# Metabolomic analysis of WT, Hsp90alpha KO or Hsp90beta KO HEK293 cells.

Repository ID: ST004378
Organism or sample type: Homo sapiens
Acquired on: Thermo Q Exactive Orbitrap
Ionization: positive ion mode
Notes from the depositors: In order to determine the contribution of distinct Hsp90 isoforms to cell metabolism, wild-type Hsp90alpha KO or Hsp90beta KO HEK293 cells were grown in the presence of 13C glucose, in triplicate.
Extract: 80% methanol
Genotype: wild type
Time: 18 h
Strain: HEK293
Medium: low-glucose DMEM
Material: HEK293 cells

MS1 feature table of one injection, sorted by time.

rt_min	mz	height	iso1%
1.78	760.584	1.5e5	45
1.78	732.553	1.1e5	51
1.78	758.568	1.0e5	44
1.78	684.202	8.3e4	64
1.78	616.390	8.2e4	27
1.78	398.311	6.9e4	-
1.78	674.431	5.3e4	33
1.78	784.582	3.2e4	-
1.78	672.452	2.7e4	-
1.80	414.306	1.0e5	-
1.80	88.445	6.4e4	-
1.80	786.600	5.4e4	52
1.80	452.321	4.9e4	-
1.80	451.815	4.3e4	-
1.80	383.278	3.6e4	-
1.82	437.193	1.7e5	-
1.82	472.348	1.4e5	31
1.82	175.133	9.0e4	-
1.82	101.096	4.8e4	-
1.82	88.695	4.2e4	-
1.82	782.567	3.8e4	-
1.82	337.258	3.5e4	-
1.82	428.322	3.3e4	-
1.82	395.311	3.2e4	-
1.82	365.217	2.6e4	-
1.84	400.305	2.8e5	25
1.84	396.259	2.5e5	23
1.84	103.075	1.1e5	-
1.84	310.259	1.1e5	-
1.84	294.191	5.6e4	-
1.84	352.232	5.6e4	-
1.84	281.138	4.8e4	-
1.84	311.126	4.2e4	-
1.84	409.162	3.1e4	-
1.84	353.285	3.0e4	-
1.84	352.153	2.8e4	-
1.86	338.217	2.9e5	17
1.86	387.193	2.9e5	24
1.86	324.201	2.8e5	15
1.86	404.219	1.5e5	24
